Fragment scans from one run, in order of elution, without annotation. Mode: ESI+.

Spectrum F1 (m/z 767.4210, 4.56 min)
366.2795,0.27 / 365.2764,1.00 / 365.1382,0.11 / 343.2950,0.06 / 307.2699,0.10 / 262.2150,0.04 / 241.2339,0.03 / 240.2312,0.14 / 126.0526,0.03

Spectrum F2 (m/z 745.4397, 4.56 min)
365.2763,0.08 / 345.2971,0.04 / 344.3019,0.17 / 343.2959,0.54 / 316.1641,0.03 / 307.2731,0.03 / 241.2354,0.18 / 240.2315,1.00 / 183.1768,0.04 / 173.0620,0.03

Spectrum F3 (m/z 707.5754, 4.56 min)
707.5657,0.73 / 533.4089,0.10 / 366.2806,0.15 / 365.2753,1.00 / 308.2743,0.15 / 307.2729,0.39 / 301.2829,0.13 / 241.2348,0.11 / 240.2334,0.44 / 126.0519,0.12

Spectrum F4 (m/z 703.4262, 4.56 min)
533.8984,0.14 / 533.4088,0.13 / 365.2757,0.61 / 325.2142,0.13 / 307.2683,0.14 / 302.2901,0.29 / 301.2875,0.35 / 262.2090,0.16 / 241.2341,0.23 / 240.2302,1.00

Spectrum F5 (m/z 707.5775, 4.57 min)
705.0579,0.13 / 603.3535,0.12 / 366.2836,0.23 / 365.2775,1.00 / 362.2679,0.16 / 344.2991,0.12 / 307.2745,0.47 / 301.2833,0.16 / 240.2324,0.32 / 221.1161,0.13

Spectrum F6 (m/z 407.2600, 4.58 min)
405.1599,0.98 / 389.2364,0.50 / 286.0725,0.38 / 281.1708,0.45 / 241.0700,1.00 / 211.0201,0.50 / 164.0391,0.47 / 139.0529,0.82 / 125.0966,0.40 / 121.0401,0.68

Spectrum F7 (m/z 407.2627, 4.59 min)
405.2627,0.64 / 405.1530,1.00 / 369.2105,0.26 / 363.2637,0.23 / 241.0721,0.62 / 211.0199,0.39 / 195.0276,0.24 / 139.0494,0.96 / 122.0534,0.23 / 121.0401,0.64

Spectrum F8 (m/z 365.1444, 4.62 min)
321.8312,1.00 / 303.2055,0.88 / 243.0999,0.92 / 242.9449,0.88 / 234.0779,0.88 / 204.0827,0.85 / 192.0939,0.81 / 167.0658,0.88 / 149.1312,0.85 / 121.0385,0.85

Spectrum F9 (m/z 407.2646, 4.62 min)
405.2602,0.28 / 405.1458,0.91 / 404.1411,1.00 / 390.1225,0.17 / 389.1137,0.13 / 374.0984,0.21 / 331.0591,0.12 / 316.0514,0.21 / 313.0666,0.16 / 284.0636,0.14

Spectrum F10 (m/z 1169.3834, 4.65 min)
828.2535,0.20 / 827.2474,0.30 / 767.2337,0.64 / 426.1224,0.28 / 425.1224,1.00 / 410.0975,0.18 / 395.0752,0.35 / 366.1024,0.19 / 365.0970,0.68 / 335.0495,0.14

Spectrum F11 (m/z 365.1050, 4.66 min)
350.0761,1.00 / 346.2381,0.41 / 335.0484,0.77 / 306.1728,0.47 / 267.1256,0.47 / 231.1670,0.41 / 204.0970,0.49 / 122.0687,0.41 / 119.0845,0.41 / 115.0769,0.47

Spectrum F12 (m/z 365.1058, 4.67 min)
363.2535,0.29 / 363.1690,0.37 / 351.0750,0.22 / 350.0758,1.00 / 348.2462,0.23 / 335.0497,0.44 / 273.0723,0.22 / 247.1122,0.23 / 173.0751,0.21 / 169.1275,0.21

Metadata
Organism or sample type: Homo sapiens
Mass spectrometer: maXis
Sample: material: skin swab
Project: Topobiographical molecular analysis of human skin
